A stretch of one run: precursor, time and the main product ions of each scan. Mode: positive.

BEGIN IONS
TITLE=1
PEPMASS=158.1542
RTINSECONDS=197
102.0911 15
158.1541 100
END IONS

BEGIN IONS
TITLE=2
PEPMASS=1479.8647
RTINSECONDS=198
385.2473 8
597.3544 5
615.3727 19
616.3614 5
743.9040 4
750.8939 100
751.3950 41
751.8981 28
752.4016 7
752.9030 6
754.8954 5
860.5209 5
976.5659 5
977.5773 5
1427.8247 5
1444.8353 9
1445.8259 10
1446.8623 5
1462.8389 64
1463.8445 65
1464.8512 25
1465.8558 13
1466.8625 5
1467.8568 4
1479.8859 4
END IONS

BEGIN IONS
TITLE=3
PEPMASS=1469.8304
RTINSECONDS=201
742.8981 40
743.0114 4
743.4017 36
743.9002 14
744.4049 9
745.4023 5
745.8906 7
750.4044 4
750.8931 13
751.3970 6
751.8968 6
1430.8396 7
1446.8330 8
1447.8389 21
1448.8534 12
1449.8361 10
1463.8431 7
1464.8502 9
1465.8594 13
1466.8491 12
1467.8557 5
1469.8295 100
END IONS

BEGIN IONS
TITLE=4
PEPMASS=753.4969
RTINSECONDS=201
100.1112 8
101.1183 6
128.1062 9
146.0755 5
225.1208 6
338.1252 5
367.2456 7
387.2135 32
388.2169 6
389.2159 6
447.2286 6
464.7324 4
497.7503 5
502.7265 8
538.2233 8
539.2587 5
648.8383 7
693.3495 7
732.5061 5
742.9186 5
743.4121 5
750.8992 25
750.9844 7
751.3896 14
751.8881 13
751.9944 8
753.4963 100
END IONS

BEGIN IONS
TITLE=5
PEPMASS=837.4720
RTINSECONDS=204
152.0464 7
356.2345 5
507.2543 9
525.2672 8
737.4265 7
738.4242 4
837.4703 100
END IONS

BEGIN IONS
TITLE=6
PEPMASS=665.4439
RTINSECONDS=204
152.0484 12
356.2367 10
357.2373 2
661.5095 3
663.4317 4
665.4442 100
END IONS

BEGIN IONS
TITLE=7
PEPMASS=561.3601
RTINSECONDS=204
152.0486 5
333.1939 3
356.2367 7
357.2419 4
519.3138 5
520.3133 4
561.3585 100
END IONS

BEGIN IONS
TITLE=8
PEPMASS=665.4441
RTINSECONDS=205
152.0465 12
156.0879 5
356.2360 18
357.2430 3
663.3943 3
665.4430 100
END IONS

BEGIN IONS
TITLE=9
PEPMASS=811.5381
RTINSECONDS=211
137.0946 5
142.1570 7
507.2516 8
808.5789 6
811.5386 100
END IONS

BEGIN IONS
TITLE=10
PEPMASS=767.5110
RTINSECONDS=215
307.1848 5
765.3130 5
765.5066 8
767.5096 100
END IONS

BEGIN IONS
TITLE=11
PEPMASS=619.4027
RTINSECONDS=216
204.9775 3
230.9259 5
274.9269 3
288.9953 5
291.9428 7
333.9449 4
349.9610 3
351.9508 3
352.9448 4
390.1937 5
391.9759 6
393.9716 8
394.9693 4
413.9734 8
415.9623 8
455.9838 11
457.9827 4
475.9910 9
477.9862 10
478.9899 4
540.0056 17
558.0151 10
577.3506 4
619.4019 100
END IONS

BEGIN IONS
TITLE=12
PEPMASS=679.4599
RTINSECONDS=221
217.1611 3
261.2215 8
267.0626 4
333.2005 11
353.2649 6
369.1842 5
679.4567 100
END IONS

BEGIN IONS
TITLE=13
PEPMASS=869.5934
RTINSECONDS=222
394.1871 11
395.1833 5
485.2478 5
499.2665 5
500.2727 6
809.5715 6
869.5919 100
END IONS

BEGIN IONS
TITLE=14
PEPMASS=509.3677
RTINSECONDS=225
134.0988 28
135.0808 55
143.1063 100
144.1092 30
145.1224 34
157.1224 88
161.1187 35
175.1324 18
201.1466 59
209.1163 74
210.1245 18
215.1641 14
219.1648 18
259.1979 22
265.1785 29
333.2180 13
433.2622 14
444.2809 14
509.3621 29
END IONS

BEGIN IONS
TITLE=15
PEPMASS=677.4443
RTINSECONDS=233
135.0802 8
209.1156 11
264.1812 5
353.2674 12
437.1927 37
438.1964 9
493.2531 5
494.2614 10
674.5149 5
675.3715 17
677.4422 100
END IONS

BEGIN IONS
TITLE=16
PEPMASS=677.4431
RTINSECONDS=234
135.1189 2
209.1164 3
287.1573 2
328.9728 4
437.1956 14
438.2001 5
674.4966 3
675.3680 5
675.4889 4
677.4435 100
END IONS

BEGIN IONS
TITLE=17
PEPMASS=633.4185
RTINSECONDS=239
135.0757 3
149.0600 3
437.1942 3
438.1841 2
591.3672 4
633.4180 100
END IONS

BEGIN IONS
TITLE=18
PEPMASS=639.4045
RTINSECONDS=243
211.1423 14
237.1184 22
353.2477 13
379.2335 10
425.2736 96
426.2756 30
427.2835 8
437.1950 12
438.1924 7
636.4329 7
639.4055 100
END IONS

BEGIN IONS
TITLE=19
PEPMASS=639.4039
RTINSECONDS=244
211.1412 12
212.1466 6
237.1219 23
238.1182 8
255.1297 4
343.1277 4
353.2594 4
354.2595 3
379.2346 12
407.2596 3
425.2728 100
425.3422 3
426.2740 19
427.2743 7
437.1881 6
636.4249 5
639.4047 80
END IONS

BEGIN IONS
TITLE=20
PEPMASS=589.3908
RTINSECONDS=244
209.1078 5
211.1084 10
233.0898 5
337.1016 5
401.2135 4
524.8005 6
547.3411 8
569.2911 6
586.4271 5
587.3008 4
589.3906 100
END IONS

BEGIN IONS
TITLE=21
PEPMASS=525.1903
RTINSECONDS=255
96.0799 4
113.0582 1
117.0488 1
138.1258 2
139.1354 28
140.1437 12
157.1216 4
160.1098 2
172.1147 3
175.1322 2
179.1320 2
195.1064 2
215.1668 3
244.0825 1
274.0913 100
275.0929 9
276.0880 5
277.0937 2
292.1010 2
293.0763 1
389.1699 2
523.3745 2
END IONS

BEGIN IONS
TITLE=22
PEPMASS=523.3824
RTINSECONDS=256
96.0794 6
117.0925 17
121.0613 5
139.1349 66
140.1432 9
141.1439 9
157.1218 19
158.1278 9
172.1149 15
173.1174 9
215.1637 16
252.1842 9
273.2068 6
274.0901 100
274.1442 7
275.0949 17
276.0844 8
292.0970 5
309.2230 7
END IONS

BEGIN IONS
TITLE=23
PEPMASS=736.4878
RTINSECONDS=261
337.1021 10
425.2258 34
426.2351 13
733.5278 7
736.4875 100
END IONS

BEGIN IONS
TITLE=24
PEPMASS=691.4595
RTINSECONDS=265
688.3116 3
688.5050 6
691.4579 100
END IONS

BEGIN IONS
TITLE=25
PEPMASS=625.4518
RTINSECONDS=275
143.1080 10
201.1447 7
219.0700 9
243.9390 6
274.9293 6
287.9421 5
291.9307 6
292.9114 5
333.9463 7
351.9543 7
413.9778 7
455.9863 11
477.9918 9
478.9895 7
540.0035 21
541.0051 10
622.0287 100
623.0305 25
END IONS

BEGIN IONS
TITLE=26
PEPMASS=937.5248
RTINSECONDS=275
270.1619 1
299.1896 1
435.2468 2
436.2500 1
483.2595 1
507.2506 2
508.2408 2
525.2681 6
526.2741 1
788.4670 2
819.4725 1
820.4612 1
937.5255 100
END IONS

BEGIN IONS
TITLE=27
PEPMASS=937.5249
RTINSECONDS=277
134.0969 1
435.2444 2
436.2449 1
438.2587 1
483.2486 2
507.2590 3
523.3372 1
525.2678 4
526.2701 3
562.3479 1
786.4603 2
787.4630 1
934.5427 1
935.5493 1
937.5258 100
END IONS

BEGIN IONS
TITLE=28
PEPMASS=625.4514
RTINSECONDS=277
143.1073 10
145.1235 9
157.1216 13
161.1152 5
201.1486 15
245.9357 7
259.1826 7
267.9379 7
289.9411 5
317.2336 7
393.9725 5
413.9763 7
414.9747 5
477.9880 9
479.0068 5
539.9995 15
541.0103 11
622.0289 100
623.0301 29
623.1396 7
625.4547 7
END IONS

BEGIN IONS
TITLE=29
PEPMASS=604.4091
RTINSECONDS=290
194.1651 20
337.1039 35
405.1552 13
561.3601 25
604.4093 100
END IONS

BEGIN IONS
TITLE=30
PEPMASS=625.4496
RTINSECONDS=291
157.1203 14
245.9354 12
290.9294 5
331.9585 8
357.1470 10
391.9660 8
393.9621 12
394.9677 8
395.9657 6
415.9739 8
455.9847 12
475.9892 13
477.9903 6
540.0161 13
542.0055 5
559.0151 5
622.0281 100
622.1572 6
623.0342 26
623.3745 7
END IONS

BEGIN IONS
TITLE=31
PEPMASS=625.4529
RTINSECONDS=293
201.1518 5
269.9368 8
331.9528 9
351.9541 6
393.9662 6
413.9761 6
415.9742 8
457.9880 11
477.9889 7
540.0092 8
541.0132 7
558.0163 8
596.3853 5
621.6104 6
622.0276 100
623.0291 31
END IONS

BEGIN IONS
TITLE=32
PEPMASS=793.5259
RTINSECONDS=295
357.1422 7
480.2394 6
790.5840 5
793.5274 100
END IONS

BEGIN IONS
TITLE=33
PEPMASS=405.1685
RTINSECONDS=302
105.0700 7
121.0628 12
133.0637 7
147.0439 6
149.0601 100
149.0920 6
150.0620 15
151.0679 8
163.0381 5
165.0561 10
180.0923 5
185.0982 5
223.1149 10
226.0975 7
241.1194 13
257.1182 5
258.1200 8
269.1161 80
270.1199 17
301.1692 5
343.1666 11
403.2430 5
405.1677 23
END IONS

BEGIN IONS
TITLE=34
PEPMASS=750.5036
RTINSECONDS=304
254.1534 11
324.1891 14
746.5405 13
750.5029 100
END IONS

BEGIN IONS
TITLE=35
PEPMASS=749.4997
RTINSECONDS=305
101.0761 2
312.2162 4
324.1886 2
375.1770 2
745.5414 4
746.5534 4
749.5013 100
END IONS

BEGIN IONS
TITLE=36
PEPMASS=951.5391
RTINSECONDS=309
449.2621 6
525.2655 9
801.4712 7
949.5262 5
951.5385 100
END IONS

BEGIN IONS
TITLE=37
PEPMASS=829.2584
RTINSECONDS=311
463.1423 20
464.1406 10
465.1556 20
466.1649 18
467.1588 11
491.1372 22
492.1375 9
506.1572 17
519.1263 14
519.1649 11
521.1345 11
531.1347 10
547.1634 23
549.1637 12
565.1685 10
575.1577 19
593.1700 10
681.2173 14
682.2319 20
709.2147 45
710.2132 29
711.2180 16
737.2103 100
738.2146 47
739.2060 53
740.2053 25
741.1902 13
829.2579 32
END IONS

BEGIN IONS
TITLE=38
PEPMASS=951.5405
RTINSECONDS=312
284.1832 1
292.1746 1
312.1759 1
313.1805 1
370.1754 1
449.2601 3
450.2649 1
483.2620 1
484.7594 1
507.2541 1
508.2470 1
525.2679 4
526.2703 2
527.2833 1
536.3646 1
537.3660 1
554.3745 1
555.3770 1
576.3541 1
577.3580 1
622.3980 1
800.4783 1
801.4825 2
802.4849 1
837.4854 1
949.5375 1
951.5435 100
END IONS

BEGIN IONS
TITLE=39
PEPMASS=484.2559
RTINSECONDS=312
134.0967 11
271.1204 17
272.1210 5
280.1250 25
320.1629 8
409.2144 7
411.7343 8
418.7240 7
467.2589 5
481.8115 10
482.3832 79
484.2543 100
END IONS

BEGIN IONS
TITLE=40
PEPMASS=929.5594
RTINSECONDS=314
134.0963 24
191.1180 6
215.1274 17
219.1121 13
284.1844 23
291.1703 37
292.1738 11
312.1807 37
313.1840 8
328.2242 6
468.3060 11
469.2932 13
470.2944 6
536.3691 39
537.3718 13
554.3782 23
555.3811 10
564.3611 13
582.3748 24
583.3785 6
621.3824 16
622.3875 7
639.3955 27
640.3973 9
800.4808 100
801.4819 62
802.4842 17
929.5632 8
END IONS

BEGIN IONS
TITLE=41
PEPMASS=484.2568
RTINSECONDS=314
134.0943 8
167.0784 3
180.1033 4
195.1098 4
242.1210 6
262.1135 6
269.1148 3
271.1216 22
280.1263 20
281.1178 4
292.1331 3
319.6618 8
320.1603 7
333.1463 4
334.1545 6
367.1797 4
368.1909 4
406.2309 4
409.2102 5
409.7131 10
411.7363 7
412.1518 6
418.2215 3
418.7090 4
468.2669 3
482.3829 25
482.4587 4
484.2572 100
END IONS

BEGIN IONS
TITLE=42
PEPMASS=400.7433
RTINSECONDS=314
296.2945 100
297.2965 49
END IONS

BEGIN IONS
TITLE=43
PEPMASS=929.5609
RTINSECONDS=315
134.0966 20
159.1372 8
191.1166 5
208.1695 5
215.1281 11
219.1127 12
284.1862 23
291.1701 31
292.1733 6
312.1813 32
313.1847 7
451.2809 5
468.3054 8
469.2925 11
536.3690 37
537.3706 12
554.3802 21
555.3839 7
564.3647 9
582.3749 15
583.3762 6
621.3848 11
639.3965 17
640.3969 7
800.4815 100
801.4824 53
802.4849 11
929.5562 5
END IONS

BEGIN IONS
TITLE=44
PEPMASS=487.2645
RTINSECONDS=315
134.0962 16
214.1069 5
251.1083 5
259.1189 10
260.1158 7
271.1193 12
272.1178 5
280.1241 24
319.6599 8
320.1587 15
320.6575 6
321.6728 5
368.1918 5
370.1779 5
407.1970 5
409.2131 6
409.7112 6
410.2109 7
411.7312 7
412.2263 4
418.2219 7
449.2672 9
484.2572 64
484.3129 7
484.7558 100
485.2574 37
485.7611 13
487.2653 28
END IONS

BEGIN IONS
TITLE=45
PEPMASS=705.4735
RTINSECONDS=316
464.2367 4
702.5038 11
703.5494 7
705.4755 100
END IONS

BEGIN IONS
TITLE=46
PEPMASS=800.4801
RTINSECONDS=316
134.0928 31
198.1066 18
215.1305 26
233.1907 41
234.1892 23
277.2137 46
278.2174 22
284.1885 29
312.1808 48
468.3077 35
476.2693 18
536.3729 32
554.3735 29
779.5167 24
796.5388 27
797.5430 100
800.4735 47
END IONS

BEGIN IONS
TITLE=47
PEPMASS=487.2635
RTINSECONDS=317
134.0961 23
152.1092 5
242.1014 6
251.1047 5
259.1177 10
271.1208 19
280.1239 28
281.1218 5
287.1301 6
291.1690 5
312.1664 5
312.6678 6
319.6645 13
320.1597 9
320.6594 6
409.2080 13
409.7137 14
411.7395 5
412.1544 6
418.2204 6
418.7106 5
420.7294 5
449.2641 12
484.2562 94
484.7574 100
485.2603 41
485.7591 16
487.2646 48
END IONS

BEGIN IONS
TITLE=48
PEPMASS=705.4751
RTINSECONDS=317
484.2583 3
484.7607 8
705.4737 100
END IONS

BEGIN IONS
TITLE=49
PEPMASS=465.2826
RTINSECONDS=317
119.0728 3
130.0862 29
134.0968 100
135.0989 9
140.1068 4
152.1063 5
159.1370 13
170.1165 6
180.1012 3
191.1179 5
198.1126 4
208.1687 6
215.1276 8
219.1115 3
225.1945 3
253.1917 6
284.1854 7
312.1797 7
328.2214 4
334.7013 8
343.7098 8
344.2114 4
391.7373 11
392.2396 4
392.7368 3
400.7424 15
401.2453 7
422.3002 5
END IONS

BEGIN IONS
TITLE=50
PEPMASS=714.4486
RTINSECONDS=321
287.1408 3
371.1591 5
375.1962 2
481.2581 3
482.2555 2
666.0629 3
710.4838 5
711.5013 5
714.4470 100
END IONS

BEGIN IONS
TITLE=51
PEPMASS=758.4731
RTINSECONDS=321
271.1481 4
366.1773 3
481.2546 3
485.2552 5
737.4929 3
754.5150 3
755.5231 3
758.4734 100
END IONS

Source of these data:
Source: Cyanobacteria
Acquired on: maXis
Study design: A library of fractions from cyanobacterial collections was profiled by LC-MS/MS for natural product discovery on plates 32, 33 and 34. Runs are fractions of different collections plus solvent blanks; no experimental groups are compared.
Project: Cyanobacteria Plate 32 33 34
